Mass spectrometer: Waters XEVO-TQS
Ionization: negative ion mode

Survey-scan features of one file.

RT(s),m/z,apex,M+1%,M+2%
13,375.021,3.8e6,-,-
16,263.633,4.3e6,-,-
16,310.045,4.2e6,-,-
16,285.655,3.2e6,-,-
16,150.829,3.0e6,-,-
16,197.116,2.8e6,-,-
21,168.627,3.9e6,-,-
21,118.753,3.5e6,-,-
21,235.592,3.0e6,-,-
24,237.769,3.2e6,-,-
26,267.474,3.8e6,-,-
26,309.789,3.4e6,-,-
26,135.463,3.3e6,-,-
26,293.337,3.2e6,-,-
26,141.097,2.8e6,-,-
26,241.418,2.8e6,-,-
29,217.923,3.9e6,-,-
29,151.085,3.1e6,-,-
29,299.162,3.1e6,-,-
29,175.093,2.8e6,-,-
32,157.167,3.0e6,-,-
34,310.173,3.8e6,-,-
34,382.767,3.6e6,-,-
34,119.201,3.5e6,-,-
34,156.847,3.5e6,-,-
34,285.783,3.4e6,-,-
34,309.853,3.3e6,-,-
37,236.425,3.9e6,-,-
37,156.783,3.8e6,-,-
37,237.897,2.6e6,-,-
37,264.657,2.6e6,-,-
40,285.591,4.1e6,-,-
40,241.290,3.9e6,-,-
40,201.278,3.6e6,-,-
40,264.209,3.3e6,-,-
40,160.752,3.2e6,-,-
40,140.777,3.2e6,-,-
40,236.361,2.6e6,-,-
42,220.868,4.1e6,-,-
42,289.752,3.6e6,-,-
42,156.911,3.6e6,-,-
42,374.957,3.3e6,-,-
42,118.817,3.3e6,-,-
42,157.039,3.3e6,-,-
42,382.895,2.8e6,-,-
42,196.988,2.7e6,-,-
45,119.009,3.9e6,-,-
45,264.721,3.5e6,-,-
45,150.957,3.4e6,-,-
45,290.200,2.9e6,-,-
47,285.847,4.3e6,-,-
47,114.528,4.0e6,-,-
47,256.078,4.0e6,-,-
47,185.721,3.8e6,-,-
47,311.454,3.7e6,-,-
47,296.858,3.7e6,-,-
47,241.866,3.3e6,-,-
47,265.233,3.3e6,-,-
47,219.779,3.0e6,-,-
47,238.025,2.9e6,-,-
50,217.731,4.1e6,-,-
50,200.637,3.9e6,-,-
50,289.560,3.4e6,-,-
50,156.719,3.1e6,-,-
50,255.630,3.0e6,-,-
50,157.295,2.3e6,-,-
53,124.003,3.1e6,-,-
53,249.036,2.7e6,-,-
63,175.157,4.2e6,-,-
63,219.523,2.8e6,-,-
63,218.755,2.7e6,-,-
66,217.539,3.5e6,-,-
66,309.917,3.4e6,-,-
66,243.275,2.9e6,-,-
66,175.221,2.7e6,-,-
66,197.308,2.7e6,-,-
66,100.122,2.3e6,-,-
69,218.243,4.3e6,-,-
69,264.081,3.8e6,-,-
69,310.941,3.7e6,-,-
69,309.725,3.4e6,-,-
69,99.802,3.3e6,-,-
69,285.719,3.3e6,-,-
69,196.796,3.0e6,-,-
69,160.880,2.7e6,-,-
69,119.265,2.4e6,-,-
69,298.714,2.3e6,-,-
71,339.237,4.2e6,-,-
71,157.039,4.1e6,-,-
71,119.201,3.8e6,-,-
71,339.045,3.7e6,-,-
71,339.365,3.4e6,-,-
71,268.882,3.4e6,-,-
71,274.836,3.3e6,-,-
71,172.596,3.2e6,-,-
71,287.319,3.1e6,-,-
74,324.961,4.4e6,-,-
74,264.017,4.3e6,-,-
74,285.591,4.0e6,-,-
74,99.994,4.0e6,-,-
74,311.005,3.9e6,-,-
74,263.633,3.9e6,-,-
74,289.816,3.9e6,-,-
74,217.667,3.8e6,-,-
74,338.853,3.7e6,-,-
74,168.691,3.7e6,-,-
74,290.200,3.7e6,-,-
74,310.109,3.5e6,-,-
74,157.103,3.4e6,-,-
74,290.072,3.4e6,-,-
74,237.897,3.4e6,-,-
74,310.813,3.3e6,-,-
74,325.473,3.3e6,-,-
74,285.783,3.3e6,-,-
74,231.495,3.1e6,-,-
74,290.136,2.8e6,-,-
74,289.688,2.7e6,-,-
74,338.725,2.7e6,-,-
74,141.097,2.6e6,-,-
76,185.849,4.1e6,-,-
76,200.701,4.0e6,-,-
76,289.624,3.9e6,-,-
76,285.655,3.8e6,-,-
76,232.583,3.8e6,-,-
76,232.263,3.6e6,-,-
76,374.765,3.6e6,-,-
76,233.288,3.6e6,-,-
76,286.039,3.6e6,-,-
76,310.877,3.5e6,-,-
76,290.008,3.3e6,-,-
76,268.690,3.3e6,-,-
76,285.975,3.3e6,-,-
76,289.752,3.2e6,-,-
76,263.568,3.2e6,-,-
76,285.847,3.1e6,-,-
76,58.442,2.8e6,-,-
79,263.953,4.2e6,-,-
79,217.987,4.1e6,-,-
79,232.071,4.0e6,-,-
79,338.981,3.9e6,-,-
79,339.301,3.8e6,-,-
79,324.705,3.6e6,-,-
79,193.083,3.5e6,-,-
79,217.603,3.4e6,-,-
79,269.010,3.4e6,-,-
79,338.789,3.4e6,-,-
79,267.858,3.3e6,-,-
79,264.913,3.0e6,-,-
79,219.011,2.9e6,-,-
79,225.797,2.9e6,-,-
79,211.073,2.8e6,-,-
79,291.672,2.8e6,-,-
79,274.964,2.8e6,-,-
79,381.039,2.8e6,-,-
79,264.849,2.7e6,-,-
82,231.623,4.1e6,-,-
82,375.149,3.9e6,-,-
82,339.109,3.8e6,-,-
82,374.637,3.8e6,-,-
82,218.179,3.7e6,-,-
82,374.957,3.4e6,-,-
82,269.138,3.3e6,-,-
82,268.754,3.1e6,-,-
82,268.946,3.0e6,-,-
82,118.753,3.0e6,-,-
82,375.277,2.5e6,-,-
82,235.720,2.4e6,-,-
84,298.586,3.6e6,-,-
84,268.178,3.3e6,-,-
84,339.429,3.3e6,-,-
84,299.034,3.2e6,-,-
84,238.857,3.2e6,-,-
84,383.087,3.0e6,-,-
84,267.666,2.7e6,-,-
84,299.098,2.6e6,-,-
84,246.347,2.6e6,-,-
84,179.382,2.3e6,-,-
87,221.060,4.1e6,-,-
87,196.860,4.1e6,-,-
87,118.881,4.0e6,-,-
87,192.955,3.5e6,-,-
87,221.188,3.5e6,-,-
87,292.825,3.5e6,-,-
87,212.993,3.0e6,-,-
87,325.537,2.9e6,-,-
87,269.074,2.9e6,-,-
87,383.151,2.8e6,-,-
87,383.215,2.4e6,-,-
87,146.795,2.4e6,-,-
90,283.542,4.4e6,-,-
90,220.996,4.1e6,-,-
90,241.290,4.1e6,-,-
90,156.911,3.9e6,-,-
90,221.124,3.9e6,-,-
90,172.980,3.8e6,-,-
90,311.326,3.7e6,-,-
90,172.724,3.6e6,-,-
90,231.559,3.6e6,-,-
90,265.041,3.4e6,-,-
90,236.104,3.3e6,-,-
90,238.985,3.3e6,-,-
90,217.731,3.3e6,-,-
90,219.075,3.3e6,-,-
90,196.604,3.2e6,-,-
90,283.606,3.0e6,-,-
92,171.060,4.3e6,-,-
92,192.827,4.1e6,-,-
92,197.244,3.9e6,-,-
92,172.916,3.8e6,-,-
92,119.073,3.7e6,-,-
92,174.645,3.6e6,-,-
92,241.162,3.5e6,-,-
92,224.837,3.5e6,-,-
92,248.780,3.2e6,-,-
92,292.761,3.1e6,-,-
92,220.292,3.0e6,-,-
92,220.868,2.9e6,-,-
92,299.162,2.9e6,-,-
92,292.953,2.8e6,-,-
92,267.730,2.4e6,-,-
92,237.705,2.1e6,-,-
95,119.009,4.4e6,-,-
95,282.710,4.1e6,-,-
95,154.862,4.1e6,-,-
95,234.376,3.5e6,-,-
95,267.986,3.3e6,-,-
95,220.740,3.3e6,-,-
95,219.523,3.3e6,-,-
95,118.625,3.3e6,-,-
95,173.108,3.2e6,-,-
95,383.023,3.1e6,-,-
95,369.132,2.9e6,-,-
95,245.323,2.7e6,-,-
95,275.092,2.6e6,-,-
98,225.861,4.3e6,-,-
98,375.021,4.1e6,-,-
98,175.093,4.1e6,-,-
98,172.660,3.8e6,-,-
98,178.678,3.8e6,-,-
98,118.945,3.8e6,-,-
98,193.019,3.7e6,-,-
98,118.689,3.7e6,-,-
98,168.627,3.5e6,-,-
98,225.605,3.3e6,-,-
98,224.965,3.2e6,-,-
98,135.463,3.2e6,-,-
98,192.635,3.1e6,-,-
98,225.925,2.9e6,-,-
98,193.147,2.9e6,-,-
98,173.236,2.9e6,-,-
98,168.563,2.9e6,-,-
98,240.586,2.8e6,-,-
98,157.039,2.7e6,-,-
98,249.164,2.6e6,-,-
98,293.081,2.5e6,-,-
98,249.100,2.5e6,-,-
98,198.909,2.2e6,-,-
98,137.960,2.0e6,-,-
100,298.906,4.2e6,-,-
100,219.651,4.1e6,-,-
100,221.252,3.6e6,-,-
100,298.842,3.4e6,-,-
100,382.895,3.4e6,-,-
100,225.797,3.2e6,-,-
100,226.053,3.1e6,-,-
100,150.957,3.0e6,-,-
100,248.972,2.9e6,-,-
100,172.532,2.8e6,-,-
100,425.080,2.8e6,-,-
100,150.829,2.7e6,-,-
100,268.050,2.7e6,-,-
100,141.033,2.6e6,-,-
100,196.540,2.5e6,-,-
100,293.017,2.4e6,-,-
100,155.054,2.4e6,-,-
100,154.734,2.4e6,-,-
100,200.573,2.1e6,-,-
100,203.198,2.1e6,-,-
103,175.221,4.3e6,-,-
103,248.908,4.2e6,-,-
103,298.778,4.1e6,-,-
103,375.085,4.1e6,-,-
103,196.732,4.1e6,-,-
103,173.172,3.7e6,-,-
103,374.509,3.5e6,-,-
103,220.804,3.4e6,-,-
103,192.763,3.4e6,-,-
103,174.581,3.3e6,-,-
103,154.798,3.3e6,-,-
103,219.587,3.3e6,-,-
103,248.716,3.2e6,-,-
103,424.888,2.9e6,-,-
103,225.669,2.7e6,-,-
103,193.083,2.5e6,-,-
103,218.691,2.4e6,-,-
103,225.989,2.1e6,-,-
103,95.128,2.1e6,-,-
105,172.788,4.4e6,-,-
105,174.837,4.2e6,-,-
105,424.760,2.6e6,-,-
108,244.363,2.9e6,-,-
108,425.016,2.4e6,-,-
111,249.036,3.2e6,-,-
113,151.021,2.7e6,-,-
116,424.824,3.9e6,-,-
121,218.819,2.2e6,-,-
121,219.139,2.1e6,-,-
121,210.048,2.1e6,-,-
121,218.755,1.9e6,-,-
124,156.975,1.5e6,-,-
127,134.759,3.4e6,-,-
127,114.528,3.0e6,-,-
127,212.929,2.1e6,-,-
127,248.588,1.7e6,-,-
127,169.267,1.7e6,-,-
127,147.179,1.4e6,-,-
127,157.167,1.2e6,-,-
129,135.079,3.7e6,-,-
129,134.951,3.7e6,-,-
129,135.143,3.6e6,-,-
129,134.887,3.3e6,-,-
129,135.271,2.6e6,-,-
129,135.335,1.7e6,-,-
129,146.795,1.7e6,-,-
129,398.003,1.6e6,-,-
129,255.630,1.5e6,-,-
129,136.616,9.7e5,-,-
129,118.817,9.1e5,-,-
132,135.015,4.2e6,-,-
132,203.838,1.2e6,-,-
134,398.131,1.3e6,-,-
134,171.060,1.2e6,-,-
134,60.171,9.4e5,-,-
138,212.993,1.8e6,-,-
138,397.746,1.7e6,-,-
141,214.722,2.2e6,-,-
143,125.604,2.4e6,-,-
143,283.542,1.8e6,-,-
143,398.195,1.6e6,-,-
143,197.244,1.2e6,-,-
143,172.916,1.1e6,-,-
143,172.724,8.5e5,-,-
146,215.042,2.6e6,-,-
146,160.560,1.6e6,-,-
146,231.687,1.4e6,-,-
149,125.540,2.8e6,-,-
149,214.978,2.2e6,-,-
149,125.412,1.6e6,-,-
149,132.454,1.3e6,-,-
149,169.203,1.1e6,-,-
149,283.670,9.5e5,-,-
149,169.139,9.2e5,-,-
151,161.072,3.1e6,-,-
151,161.008,3.0e6,-,-
151,160.944,2.6e6,-,-
151,164.658,2.6e6,-,-
151,160.624,2.5e6,-,-
151,160.752,2.3e6,-,-
151,123.491,2.0e6,-,-
151,217.923,1.9e6,-,-
151,214.914,1.9e6,-,-
151,212.801,1.8e6,-,-
151,160.432,1.7e6,-,-
151,231.815,1.6e6,-,-
151,160.368,1.4e6,-,-
151,212.609,1.3e6,-,-
151,127.973,9.3e5,-,-
151,248.908,8.6e5,-,-
154,124.003,3.9e6,-,-
154,123.747,3.2e6,-,-
154,160.688,3.0e6,-,-
154,125.860,2.7e6,-,-
154,126.180,2.5e6,-,-
154,126.116,2.4e6,-,-
154,125.476,2.3e6,-,-
154,161.136,2.0e6,-,-
154,161.200,1.9e6,-,-
154,123.427,1.9e6,-,-
154,224.069,1.9e6,-,-
154,203.518,1.2e6,-,-
154,219.139,9.4e5,-,-
154,175.093,8.3e5,-,-
154,205.759,8.2e5,-,-
157,124.131,4.1e6,-,-
157,124.067,3.7e6,-,-
157,125.924,3.5e6,-,-
157,123.619,3.2e6,-,-
157,125.988,3.0e6,-,-
157,125.668,2.3e6,-,-
157,218.115,2.1e6,-,-
157,217.667,1.9e6,-,-
157,203.582,1.9e6,-,-
157,126.244,1.8e6,-,-
157,124.259,1.7e6,-,-
157,221.764,1.7e6,-,-
157,218.307,1.7e6,-,-
157,237.193,1.5e6,-,-
157,214.594,1.4e6,-,-
157,114.400,1.3e6,-,-
157,232.071,1.2e6,-,-
